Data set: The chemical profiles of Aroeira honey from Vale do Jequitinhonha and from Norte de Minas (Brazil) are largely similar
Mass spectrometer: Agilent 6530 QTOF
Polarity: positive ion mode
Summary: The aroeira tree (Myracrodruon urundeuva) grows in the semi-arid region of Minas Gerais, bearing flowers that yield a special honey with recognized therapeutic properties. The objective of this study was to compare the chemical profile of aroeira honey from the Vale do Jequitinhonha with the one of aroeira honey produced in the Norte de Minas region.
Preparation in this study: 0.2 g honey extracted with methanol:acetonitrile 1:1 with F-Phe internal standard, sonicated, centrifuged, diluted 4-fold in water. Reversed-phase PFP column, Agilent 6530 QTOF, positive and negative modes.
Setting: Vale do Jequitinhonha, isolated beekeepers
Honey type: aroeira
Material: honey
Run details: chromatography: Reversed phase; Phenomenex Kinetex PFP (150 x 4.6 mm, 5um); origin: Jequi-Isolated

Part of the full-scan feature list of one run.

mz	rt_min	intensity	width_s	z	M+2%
279.161	4.82	1.6e3	6	-	-
115.038	4.82	1.4e3	7	-	-
265.025	4.82	1.2e3	12	-	-
198.930	4.82	1.0e3	31	-	-
207.032	4.83	9.5e2	12	-	-
114.947	4.83	1.2e3	11	-	-
122.068	4.83	1.0e3	8	-	-
329.173	4.84	1.3e3	11	-	-
298.129	4.84	1.3e3	14	-	-
237.088	4.85	3.1e3	8	-	-
273.182	4.85	1.0e3	8	-	-
142.948	4.85	9.6e2	15	-	-
308.113	4.86	3.5e3	22	-	-
315.157	4.86	1.4e3	42	-	-
259.069	4.86	9.3e2	6	-	-
366.117	4.87	3.0e3	23	1	-
393.297	4.87	1.8e3	22	-	-
309.121	4.87	1.6e3	22	-	-
279.160	4.87	1.5e3	50	-	-
219.079	4.87	1.2e3	7	-	-
148.041	4.87	1.1e3	11	-	-
128.047	4.88	1.2e3	5	-	-
295.159	4.88	1.2e3	18	-	-
113.000	4.88	1.1e3	12	-	-
111.046	4.88	1.0e3	15	-	-
116.931	4.89	1.3e3	19	-	-
278.103	4.89	9.3e2	6	-	-
183.082	4.91	9.8e2	10	-	-
144.102	4.92	1.4e3	12	-	-
326.175	4.93	2.3e3	5	-	-
109.944	4.93	1.3e3	10	-	-
194.080	4.93	9.3e2	17	-	-
280.118	4.93	2.1e3	24	-	-
297.243	4.93	1.5e3	5	-	-
298.129	4.93	1.1e3	12	-	-
425.193	4.94	1.3e3	6	-	-
106.972	4.94	9.6e2	15	-	-
441.802	4.95	1.4e3	76	-	-
329.170	4.95	1.3e3	6	-	-
132.102	4.96	2.3e3	16	-	-
391.285	4.96	1.9e3	38	-	-
175.920	4.96	1.3e3	16	-	-
276.192	4.96	9.2e2	5	-	-
353.304	4.97	9.7e2	35	-	-
118.064	4.98	1.8e3	7	-	-
248.148	4.98	1.1e3	11	-	-
265.025	4.99	1.0e3	5	-	-
161.061	4.99	1.4e3	4	-	-
220.028	4.99	1.0e3	6	-	-
204.060	4.99	9.5e2	6	-	-
300.145	5.00	3.8e3	32	-	-
236.150	5.00	1.0e3	33	-	-
303.147	5.00	9.9e2	12	-	-
118.066	5.01	2.8e3	6	-	-
328.130	5.01	1.8e3	22	-	-
103.054	5.01	1.7e3	8	-	-
316.994	5.01	1.6e3	8	-	-
122.065	5.01	1.1e3	6	-	-
137.060	5.02	3.0e3	10	-	-
107.049	5.02	2.8e3	8	-	-
109.065	5.02	2.2e3	9	-	-
113.964	5.02	1.8e3	16	-	-
194.116	5.02	1.4e3	4	-	-
226.046	5.02	1.2e3	8	-	-
318.003	5.02	1.0e3	6	-	-
353.306	5.02	9.3e2	5	-	-
166.058	5.03	2.8e3	5	-	-
218.931	5.03	1.2e3	6	-	-
154.974	5.03	1.0e3	16	-	-
170.994	5.03	1.0e3	4	-	-
102.944	5.04	1.3e3	24	-	-
365.107	5.04	1.5e3	15	-	-
220.030	5.04	1.4e3	3	-	-
141.958	5.06	1.3e3	12	-	-
160.113	5.06	9.2e2	8	-	-
122.026	5.06	9.2e2	9	-	-
445.796	5.08	1.7e3	42	-	-
170.997	5.08	9.9e2	14	-	-
216.124	5.09	1.1e3	14	-	-
278.147	5.09	9.6e2	4	-	-
316.137	5.10	1.3e3	13	-	-
314.092	5.10	1.2e3	10	-	-
134.941	5.10	1.1e3	9	-	-
329.173	5.11	1.3e3	11	-	-
255.268	5.11	1.1e3	16	-	-
114.067	5.12	1.1e3	15	-	-
339.128	5.13	1.9e3	11	-	-
122.054	5.13	1.2e3	10	-	-
229.156	5.14	2.7e3	45	-	-
234.149	5.14	2.0e3	48	-	-
149.057	5.14	1.6e3	7	-	-
365.104	5.14	1.2e3	6	-	-
133.927	5.16	2.0e3	91	-	-
265.023	5.16	1.2e3	43	-	-
105.034	5.16	1.2e3	24	-	-
134.942	5.16	9.7e2	11	-	-
142.946	5.16	9.3e2	13	-	-
275.111	5.17	2.4e3	11	-	-
230.141	5.17	2.3e3	13	-	-
244.942	5.17	2.0e3	51	-	-
